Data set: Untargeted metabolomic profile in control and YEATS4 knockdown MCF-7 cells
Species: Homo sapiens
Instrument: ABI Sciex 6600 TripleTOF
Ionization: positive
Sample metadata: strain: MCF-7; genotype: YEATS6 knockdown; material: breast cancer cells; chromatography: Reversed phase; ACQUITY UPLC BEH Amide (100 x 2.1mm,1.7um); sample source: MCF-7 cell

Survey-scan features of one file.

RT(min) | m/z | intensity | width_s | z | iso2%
7.25 | 904.390 | 2.9e3 | 3 | - | -
7.25 | 400.163 | 1.7e3 | 4 | - | -
7.25 | 171.067 | 1.4e3 | 7 | - | -
7.27 | 424.236 | 7.2e3 | 5 | 2 | -
7.27 | 847.464 | 6.0e3 | 6 | 1 | 14
7.27 | 249.082 | 3.4e3 | 3 | - | -
7.28 | 362.077 | 2.4e3 | 3 | - | -
7.28 | 600.313 | 2.0e3 | 7 | - | -
7.29 | 474.761 | 1.2e4 | 5 | 2 | -
7.29 | 948.518 | 5.9e3 | 5 | 1 | 14
7.29 | 677.918 | 5.2e3 | 4 | 2 | -
7.29 | 737.426 | 4.5e3 | 4 | 2 | -
7.29 | 391.209 | 4.2e3 | 4 | - | -
7.29 | 318.189 | 2.1e3 | 8 | - | -
7.29 | 594.296 | 1.6e3 | 3 | - | -
7.29 | 485.754 | 1.4e3 | 5 | 2 | -
7.31 | 1057.917 | 7.5e3 | 4 | 3 | -
7.31 | 360.154 | 5.9e3 | 3 | - | -
7.31 | 1065.250 | 5.1e3 | 4 | 3 | -
7.31 | 1063.594 | 3.5e3 | 4 | 3 | -
7.31 | 462.201 | 3.3e3 | 3 | - | -
7.31 | 245.067 | 3.2e3 | 16 | - | -
7.31 | 1073.577 | 1.4e3 | 7 | - | -
7.32 | 583.172 | 1.1e4 | 4 | 1 | 12
7.32 | 386.062 | 6.2e3 | 8 | 1 | -
7.32 | 547.270 | 5.4e3 | 4 | 1 | -
7.32 | 605.156 | 2.5e3 | 4 | - | -
7.32 | 553.161 | 2.2e3 | 3 | - | -
7.34 | 418.220 | 3.5e3 | 4 | - | -
7.34 | 442.061 | 1.8e3 | 10 | 1 | -
7.34 | 273.048 | 1.7e3 | 9 | - | -
7.34 | 219.013 | 1.5e3 | 9 | - | -
7.34 | 404.228 | 1.5e3 | 7 | - | -
7.35 | 546.286 | 1.8e3 | 3 | - | -
7.35 | 576.320 | 1.6e3 | 5 | - | -
7.35 | 939.505 | 1.4e3 | 6 | - | -
7.36 | 735.938 | 2.8e3 | 10 | 2 | -
7.36 | 653.182 | 1.8e3 | 6 | - | -
7.38 | 98.978 | 5.0e3 | 10 | - | -
7.38 | 250.997 | 4.5e3 | 36 | - | -
7.38 | 116.074 | 1.5e3 | 14 | - | -
7.38 | 336.061 | 1.5e3 | 4 | - | -
7.39 | 294.171 | 1.9e3 | 9 | 2 | -
7.39 | 419.204 | 1.6e3 | 3 | - | -
7.39 | 484.271 | 1.5e3 | 6 | - | -
7.41 | 747.282 | 3.2e3 | 3 | 1 | -
7.41 | 250.103 | 3.2e3 | 10 | - | -
7.41 | 755.771 | 2.6e3 | 4 | 3 | -
7.41 | 372.239 | 2.5e3 | 10 | 1 | -
7.41 | 298.108 | 2.4e3 | 12 | - | -
7.41 | 1133.157 | 2.2e3 | 4 | 2 | -
7.41 | 993.270 | 2.0e3 | 4 | 1 | -
7.41 | 623.860 | 1.5e3 | 3 | - | -
7.41 | 246.118 | 1.5e3 | 5 | - | -
7.42 | 236.158 | 9.5e3 | 8 | 2 | -
7.42 | 497.137 | 5.1e3 | 4 | 2 | -
7.42 | 619.331 | 3.9e3 | 3 | - | -
7.42 | 471.312 | 3.2e3 | 9 | 1 | -
7.42 | 976.453 | 1.7e3 | 4 | 1 | -
7.43 | 606.109 | 5.0e3 | 3 | - | -
7.43 | 444.049 | 4.5e3 | 3 | - | -
7.43 | 749.313 | 2.8e3 | 3 | 1 | -
7.43 | 771.297 | 2.3e3 | 3 | 1 | -
7.43 | 1004.528 | 2.1e3 | 3 | 2 | -
7.43 | 433.223 | 1.8e3 | 3 | - | -
7.45 | 335.078 | 1.5e4 | 9 | 1 | -
7.45 | 762.308 | 4.4e3 | 3 | 1 | -
7.45 | 362.100 | 3.4e3 | 11 | 1 | -
7.45 | 389.120 | 2.9e3 | 13 | - | -
7.45 | 857.213 | 2.4e3 | 4 | 2 | -
7.45 | 784.296 | 1.7e3 | 3 | - | -
7.45 | 413.057 | 1.4e3 | 8 | - | -
7.45 | 830.413 | 1.4e3 | 3 | - | -
7.46 | 733.878 | 4.8e3 | 3 | 2 | -
7.46 | 142.031 | 4.2e3 | 10 | - | -
7.46 | 306.088 | 3.6e3 | 16 | - | -
7.46 | 470.162 | 2.8e3 | 23 | - | -
7.46 | 856.960 | 1.5e3 | 5 | 2 | -
7.49 | 594.142 | 1.2e4 | 4 | 1 | 12
7.49 | 634.137 | 7.7e3 | 5 | 1 | 12
7.49 | 235.643 | 5.2e3 | 5 | - | -
7.49 | 470.279 | 1.7e3 | 8 | - | -
7.49 | 500.248 | 1.7e3 | 5 | 2 | -
7.50 | 170.098 | 6.8e3 | 4 | - | -
7.50 | 127.043 | 2.3e3 | 7 | - | -
7.50 | 492.262 | 2.1e3 | 3 | - | -
7.51 | 261.046 | 8.4e3 | 8 | - | -
7.51 | 243.035 | 3.2e3 | 5 | - | -
7.51 | 225.024 | 2.7e3 | 6 | - | -
7.51 | 237.205 | 2.1e3 | 57 | - | -
7.52 | 768.144 | 1.8e3 | 5 | - | -
7.52 | 310.213 | 1.7e3 | 33 | - | -
7.54 | 286.097 | 5.0e3 | 4 | - | -
7.54 | 339.122 | 2.8e3 | 15 | - | -
7.54 | 83.013 | 2.8e3 | 17 | - | -
7.54 | 462.211 | 2.2e3 | 3 | - | -
7.54 | 332.086 | 2.2e3 | 8 | - | -
7.55 | 722.089 | 1.1e4 | 4 | - | -
7.55 | 307.044 | 2.8e3 | 3 | - | -
7.55 | 803.143 | 2.4e3 | 4 | - | -
7.55 | 292.996 | 2.4e3 | 4 | - | -
7.55 | 274.982 | 2.0e3 | 4 | - | -
7.55 | 985.082 | 1.8e3 | 3 | - | -
7.55 | 1185.117 | 1.7e3 | 3 | - | -
7.56 | 809.047 | 1.1e4 | 3 | - | -
7.56 | 619.017 | 7.2e3 | 4 | 1 | -
7.56 | 826.076 | 5.2e3 | 3 | 1 | -
7.56 | 716.994 | 3.1e3 | 4 | - | -
7.56 | 1002.116 | 2.9e3 | 3 | - | -
7.56 | 625.031 | 2.7e3 | 3 | - | -
7.56 | 723.102 | 2.3e3 | 4 | - | -
7.56 | 927.097 | 1.4e3 | 3 | - | -
7.57 | 264.061 | 7.8e3 | 10 | - | -
7.57 | 340.040 | 6.5e3 | 8 | 1 | -
7.57 | 802.091 | 1.7e3 | 4 | - | -
7.58 | 338.090 | 6.1e3 | 6 | - | -
7.58 | 786.122 | 3.8e3 | 5 | 1 | -
7.58 | 187.088 | 2.3e3 | 3 | - | -
7.58 | 120.106 | 1.8e3 | 11 | - | -
7.58 | 1151.261 | 1.5e3 | 4 | 3 | -
7.58 | 969.210 | 1.5e3 | 7 | - | -
7.59 | 587.245 | 5.6e3 | 3 | - | -
7.59 | 947.207 | 1.7e3 | 6 | - | -
7.59 | 770.321 | 1.6e3 | 2 | - | -
7.60 | 80.976 | 7.2e3 | 14 | - | -
7.60 | 342.032 | 2.7e3 | 14 | - | -
7.60 | 536.188 | 2.5e3 | 30 | - | -
7.60 | 71.075 | 2.1e3 | 17 | - | -
7.60 | 244.051 | 2.1e3 | 6 | - | -
7.60 | 452.163 | 1.4e3 | 3 | - | -
7.61 | 286.067 | 1.4e4 | 3 | - | -
7.61 | 276.081 | 9.2e3 | 4 | - | -
7.61 | 353.140 | 2.7e3 | 15 | - | -
7.61 | 505.164 | 1.8e3 | 4 | - | -
7.62 | 222.037 | 5.9e3 | 14 | - | -
7.62 | 240.059 | 3.1e3 | 3 | - | -
7.62 | 320.008 | 3.1e3 | 4 | - | -
7.62 | 962.436 | 1.8e3 | 3 | - | -
7.62 | 610.212 | 1.8e3 | 25 | - | -
7.62 | 509.103 | 1.5e3 | 5 | - | -
7.63 | 353.135 | 3.1e3 | 5 | - | -
7.63 | 87.103 | 1.6e3 | 26 | - | -
7.63 | 158.956 | 1.6e3 | 14 | - | -
7.63 | 1032.175 | 1.6e3 | 2 | - | -
7.63 | 503.083 | 1.6e3 | 12 | - | -
7.64 | 104.110 | 1.2e4 | 16 | 1 | -
7.64 | 531.157 | 1.2e4 | 15 | - | -
7.64 | 449.109 | 3.1e3 | 4 | - | -
7.64 | 327.022 | 2.2e3 | 12 | - | -
7.64 | 684.232 | 2.0e3 | 13 | - | -
7.64 | 592.187 | 1.6e3 | 10 | - | -
7.64 | 469.165 | 1.6e3 | 6 | - | -
7.64 | 795.229 | 1.6e3 | 7 | - | -
7.64 | 390.145 | 1.6e3 | 14 | - | -
7.64 | 552.149 | 1.4e3 | 8 | - | -
7.65 | 183.522 | 1.4e4 | 19 | - | -
7.65 | 366.036 | 4.0e3 | 15 | - | -
7.65 | 370.161 | 2.9e3 | 13 | - | -
7.65 | 464.253 | 2.3e3 | 2 | - | -
7.65 | 395.089 | 2.1e3 | 7 | - | -
7.65 | 243.085 | 1.6e3 | 7 | - | -
7.65 | 462.167 | 1.6e3 | 6 | - | -
7.65 | 934.080 | 1.6e3 | 2 | - | -
7.65 | 301.164 | 1.6e3 | 8 | - | -
7.66 | 389.134 | 1.0e4 | 5 | - | -
7.66 | 611.127 | 4.8e3 | 14 | - | -
7.66 | 911.991 | 3.2e3 | 3 | 1 | -
7.66 | 645.858 | 2.1e3 | 2 | - | -
7.66 | 266.074 | 1.6e3 | 7 | - | -
7.66 | 364.717 | 1.6e3 | 13 | - | -
7.67 | 389.137 | 1.0e4 | 12 | - | -
7.67 | 320.011 | 4.4e3 | 10 | - | -
7.67 | 606.137 | 4.0e3 | 4 | - | -
7.67 | 767.230 | 3.0e3 | 5 | - | -
7.67 | 789.214 | 2.2e3 | 2 | - | -
7.67 | 633.106 | 1.7e3 | 7 | - | -
7.67 | 547.151 | 1.6e3 | 14 | - | -
7.67 | 441.194 | 1.5e3 | 7 | - | -
7.68 | 550.227 | 9.1e3 | 11 | 1 | -
7.68 | 228.089 | 2.2e3 | 11 | - | -
7.69 | 811.432 | 3.8e3 | 3 | - | -
7.69 | 811.836 | 2.4e3 | 4 | - | -
7.69 | 518.151 | 2.0e3 | 7 | - | -
7.69 | 1063.501 | 1.8e3 | 3 | - | -
7.69 | 748.334 | 1.6e3 | 2 | - | -
7.69 | 417.994 | 1.6e3 | 9 | - | -
7.69 | 469.174 | 1.5e3 | 14 | - | -
7.69 | 812.032 | 1.5e3 | 3 | - | -
7.69 | 1014.046 | 1.5e3 | 4 | - | -
7.69 | 794.201 | 1.5e3 | 14 | - | -
7.70 | 607.192 | 7.9e3 | 2 | - | -
7.70 | 295.071 | 5.5e3 | 2 | - | -
7.70 | 601.365 | 2.7e3 | 8 | - | -
7.70 | 812.254 | 2.6e3 | 4 | - | -
7.70 | 332.579 | 2.2e3 | 3 | - | -
7.70 | 811.644 | 2.2e3 | 3 | - | -
7.70 | 326.025 | 1.6e3 | 8 | - | -
7.70 | 261.262 | 1.6e3 | 5 | - | -
7.70 | 466.009 | 1.6e3 | 11 | - | -
7.71 | 261.047 | 6.7e3 | 5 | - | -
